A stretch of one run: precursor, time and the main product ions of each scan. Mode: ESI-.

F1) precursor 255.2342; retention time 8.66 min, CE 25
79.2383 <3> | 255.2328 <100>

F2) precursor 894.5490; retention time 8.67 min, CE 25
112.9847 <100> | 255.2328 <13> | 283.2420 <7> | 301.2189 <13> | 327.2327 <19> | 762.5093 <15> | 894.5521 <21>

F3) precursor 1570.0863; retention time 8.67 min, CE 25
140.0109 <6> | 229.1966 <4> | 255.2328 <60> | 283.2430 <32> | 327.2328 <88> | 452.2783 <18> | 762.5081 <100> | 763.5120 <5>

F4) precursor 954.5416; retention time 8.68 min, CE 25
241.0117 <10> | 283.2655 <5> | 301.2088 <10> | 301.2422 <5> | 303.2350 <8> | 488.1755 <5> | 564.8314 <5> | 886.5550 <100>

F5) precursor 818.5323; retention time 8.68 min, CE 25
119.8479 <11> | 151.9241 <11> | 255.2328 <57> | 279.2344 <15> | 281.2161 <11> | 281.2486 <16> | 282.2522 <13> | 301.2280 <40> | 303.2333 <100> | 304.2368 <15> | 327.2335 <44> | 331.2656 <16> | 466.5642 <12> | 582.8033 <13> | 670.2615 <13> | 766.5374 <43> | 768.5413 <24> | 775.0081 <14> | 818.5403 <83>

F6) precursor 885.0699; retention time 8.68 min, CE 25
78.9580 <8> | 152.9950 <22> | 223.0010 <18> | 240.9836 <4> | 241.0117 <85> | 259.0231 <8> | 259.2419 <6> | 283.2643 <80> | 297.0382 <14> | 301.2115 <9> | 303.2330 <100> | 315.0486 <5> | 419.2571 <58> | 439.2242 <8> | 581.3108 <57> | 599.3202 <14> | 601.2816 <10>

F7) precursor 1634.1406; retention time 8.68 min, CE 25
88.0613 <4> | 255.2326 <54> | 259.2416 <7> | 281.2487 <9> | 301.2319 <4> | 303.2326 <100> | 329.2486 <55> | 480.3085 <16> | 766.5399 <85> | 792.5549 <100>

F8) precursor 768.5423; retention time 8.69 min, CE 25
168.0423 <6> | 255.2325 <45> | 256.2360 <39> | 257.2392 <15> | 259.2437 <6> | 260.2477 <6> | 303.2325 <84> | 304.2360 <100> | 305.2390 <49> | 481.3134 <9> | 482.3158 <6> | 768.5441 <63>

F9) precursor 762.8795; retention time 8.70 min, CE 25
140.0109 <9> | 196.0376 <6> | 229.1958 <7> | 255.2328 <84> | 256.2360 <6> | 283.2430 <43> | 327.2328 <100> | 328.2365 <9> | 452.2782 <20>

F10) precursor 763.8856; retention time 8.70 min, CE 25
140.0108 <12> | 196.0378 <8> | 229.1957 <8> | 255.2328 <97> | 256.2361 <61> | 283.2431 <41> | 284.2465 <39> | 327.2328 <91> | 328.2363 <100> | 329.2402 <4> | 452.2789 <15> | 453.2824 <19>

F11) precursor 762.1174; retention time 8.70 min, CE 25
140.0111 <7> | 196.0372 <5> | 229.1959 <7> | 255.2328 <74> | 283.2430 <39> | 327.2328 <100> | 434.2686 <4> | 452.2783 <18>

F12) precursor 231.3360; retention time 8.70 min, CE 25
85.9458 <4> | 99.9247 <53> | 100.9327 <11> | 115.9197 <65> | 116.9276 <25> | 143.9511 <30> | 144.9229 <31> | 157.9310 <8> | 175.9413 <45> | 186.9327 <21> | 187.9412 <100> | 218.9240 <14>

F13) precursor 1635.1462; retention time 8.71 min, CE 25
255.2328 <38> | 256.2357 <5> | 259.2427 <5> | 281.2487 <12> | 303.2328 <100> | 304.2359 <28> | 329.2489 <31> | 330.2511 <10> | 480.3088 <8> | 766.5409 <46> | 767.5431 <42> | 792.5561 <47> | 793.5592 <51> | 870.5507 <5> | 871.5512 <6>

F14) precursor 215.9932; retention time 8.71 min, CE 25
144.0084 <3> | 215.9934 <100>

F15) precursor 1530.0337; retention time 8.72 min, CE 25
80.8237 <5> | 120.8544 <5> | 140.0114 <13> | 162.7458 <5> | 228.9576 <8> | 249.1853 <5> | 255.2330 <84> | 256.2358 <51> | 257.2401 <17> | 281.2495 <16> | 283.2426 <34> | 284.2476 <34> | 285.2505 <16> | 301.2104 <5> | 303.2317 <6> | 303.5273 <5> | 327.2326 <86> | 328.2369 <77> | 329.2398 <44> | 330.2438 <13> | 338.7444 <5> | 452.2803 <16> | 453.2819 <13> | 454.2845 <12> | 511.6153 <6> | 568.8609 <5> | 628.2649 <5> | 730.4888 <6> | 747.5222 <17> | 748.5225 <16> | 762.5099 <20> | 763.5122 <64> | 764.5154 <100> | 765.5200 <73> | 766.5157 <27> | 925.4449 <5>

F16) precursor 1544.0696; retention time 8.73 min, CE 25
229.1959 <4> | 255.2328 <54> | 283.2430 <29> | 327.2328 <79> | 452.2782 <16> | 762.5080 <100>

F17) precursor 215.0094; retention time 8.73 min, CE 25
214.9597 <1> | 215.0094 <100> | 215.0573 <1> | 215.1276 <1>

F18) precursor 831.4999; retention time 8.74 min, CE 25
255.2336 <43> | 256.2363 <24> | 283.2421 <20> | 284.2463 <18> | 301.2051 <6> | 301.2406 <5> | 303.2320 <4> | 304.2362 <6> | 305.2399 <6> | 306.2437 <5> | 327.2334 <47> | 328.2365 <45> | 452.2791 <11> | 453.2829 <7> | 763.5121 <100> | 771.5440 <7>

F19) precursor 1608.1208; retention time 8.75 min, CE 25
255.2331 <38> | 256.2357 <7> | 259.2427 <5> | 281.2499 <4> | 303.2327 <100> | 304.2367 <28> | 327.2336 <6> | 480.3104 <10> | 481.3111 <4> | 766.5392 <77> | 767.5435 <68>

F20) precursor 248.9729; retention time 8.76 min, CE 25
248.9731 <100> | 249.0355 <1> | 249.1492 <1>

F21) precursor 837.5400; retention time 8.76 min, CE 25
78.9578 <18> | 89.8886 <12> | 128.8765 <14> | 152.9950 <82> | 155.0002 <15> | 182.9574 <13> | 283.2645 <79> | 284.2687 <76> | 285.2714 <38> | 292.8155 <13> | 328.2330 <14> | 419.2575 <24> | 420.2603 <44> | 421.2617 <38> | 513.8052 <17> | 749.5010 <19> | 750.5098 <100> | 792.1765 <17> | 837.5452 <82>

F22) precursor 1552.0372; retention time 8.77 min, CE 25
140.0107 <4> | 196.0378 <5> | 229.1954 <5> | 255.2327 <32> | 281.2487 <37> | 283.2431 <37> | 327.2328 <100> | 452.2787 <9> | 478.2937 <10> | 762.5081 <53> | 788.5240 <60>

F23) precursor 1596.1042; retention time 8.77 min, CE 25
78.9581 <4> | 140.0110 <6> | 196.0378 <4> | 229.1966 <5> | 281.2486 <72> | 282.2519 <17> | 283.2430 <37> | 284.2467 <12> | 301.2180 <4> | 327.2328 <100> | 328.2363 <32> | 478.2954 <18> | 479.2968 <6> | 788.5239 <77> | 789.5271 <75>

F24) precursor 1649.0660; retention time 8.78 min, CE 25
241.0123 <11> | 283.2644 <11> | 301.2363 <4> | 303.2333 <11> | 419.2591 <6> | 581.3137 <5> | 885.5511 <100>

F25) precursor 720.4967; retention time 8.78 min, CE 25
257.2271 <13> | 301.2189 <100> | 418.2733 <10> | 436.2859 <19> | 495.3580 <4> | 720.4956 <35>

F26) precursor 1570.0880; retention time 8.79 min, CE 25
78.9579 <6> | 140.0111 <6> | 229.1960 <6> | 255.2330 <23> | 256.2362 <5> | 281.2486 <52> | 282.2513 <13> | 283.2429 <36> | 284.2457 <12> | 327.2328 <100> | 328.2363 <33> | 452.2800 <4> | 478.2920 <12> | 479.3000 <5> | 762.5082 <26> | 763.5113 <22> | 788.5241 <59> | 789.5269 <61>

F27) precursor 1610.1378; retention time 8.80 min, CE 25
168.0427 <6> | 255.2328 <40> | 256.2364 <9> | 259.2426 <4> | 279.2329 <100> | 280.2363 <26> | 281.2484 <33> | 282.2531 <9> | 301.2185 <6> | 303.2329 <89> | 304.2362 <27> | 329.2492 <12> | 480.3069 <8> | 506.3228 <8> | 742.5393 <67> | 743.5439 <63> | 792.5552 <70> | 793.5588 <68>

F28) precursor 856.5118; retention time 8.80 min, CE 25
76.9926 <4> | 99.0075 <24> | 281.2488 <65> | 282.2531 <7> | 283.2418 <35> | 301.2227 <18> | 303.2336 <15> | 304.2359 <21> | 305.2404 <18> | 327.2328 <96> | 427.6894 <5> | 478.2931 <18> | 656.5455 <5> | 692.9896 <5> | 699.6346 <4> | 771.4600 <6> | 786.9260 <5> | 788.5230 <100> | 796.5710 <27>

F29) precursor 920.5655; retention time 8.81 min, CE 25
112.9848 <67> | 163.0026 <25> | 281.2469 <24> | 327.2315 <67> | 788.5219 <51> | 840.9556 <18> | 920.5712 <100>

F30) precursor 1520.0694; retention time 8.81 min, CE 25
140.0110 <7> | 196.0376 <5> | 229.1960 <5> | 255.2328 <70> | 256.2359 <17> | 283.2433 <36> | 284.2468 <12> | 327.2329 <100> | 328.2362 <36> | 452.2789 <20> | 453.2808 <7> | 762.5085 <85> | 763.5118 <87>

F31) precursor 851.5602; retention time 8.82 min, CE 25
168.0428 <4> | 224.0696 <4> | 255.2326 <42> | 256.2370 <20> | 283.2434 <16> | 284.2476 <14> | 303.2333 <5> | 327.2329 <58> | 328.2362 <47> | 328.2776 <4> | 480.3070 <10> | 481.3138 <8> | 791.5433 <100>

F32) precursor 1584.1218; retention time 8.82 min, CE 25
255.2328 <56> | 279.2328 <85> | 301.2074 <5> | 303.2329 <82> | 480.3104 <12> | 742.5399 <93> | 766.5393 <100> | 802.5541 <4> | 826.5568 <5>

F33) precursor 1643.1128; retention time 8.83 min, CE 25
241.0119 <11> | 283.2647 <11> | 301.2291 <4> | 303.2325 <11> | 419.2585 <7> | 581.3081 <7> | 885.5508 <100>

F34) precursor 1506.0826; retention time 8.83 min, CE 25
152.9946 <7> | 255.2323 <35> | 256.2353 <9> | 281.2483 <93> | 282.2520 <23> | 483.2737 <4> | 747.5192 <100> | 748.5236 <88>

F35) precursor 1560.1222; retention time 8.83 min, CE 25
255.2328 <28> | 279.2328 <88> | 480.3096 <6> | 742.5396 <100> | 802.5611 <6>

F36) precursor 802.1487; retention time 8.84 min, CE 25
255.2328 <31> | 279.2329 <100> | 480.3097 <6> | 742.5400 <58>

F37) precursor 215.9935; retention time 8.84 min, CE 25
144.0088 <2> | 215.9933 <100>

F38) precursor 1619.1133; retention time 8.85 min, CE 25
241.0117 <8> | 279.2327 <11> | 283.2644 <11> | 419.2551 <6> | 581.3081 <6> | 861.5507 <100>

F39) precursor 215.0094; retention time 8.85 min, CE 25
214.9608 <1> | 214.9704 <1> | 215.0093 <100> | 215.0480 <1> | 215.0588 <1> | 215.1278 <1>

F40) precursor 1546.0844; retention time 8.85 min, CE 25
140.0107 <5> | 229.1959 <5> | 281.2486 <57> | 283.2430 <31> | 327.2328 <86> | 478.2939 <15> | 788.5240 <100>

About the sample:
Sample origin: Mus musculus
MS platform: Thermo Q Exactive Plus Orbitrap
Sample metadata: treatment: 24 h fasting, no NAC; material: liver; genotype: wild type; method: negative mode, reversed phase C18; chromatography: Reversed phase; ACQUITY UPLC CSH C18 (100 x 2.1mm,1.7um)
Data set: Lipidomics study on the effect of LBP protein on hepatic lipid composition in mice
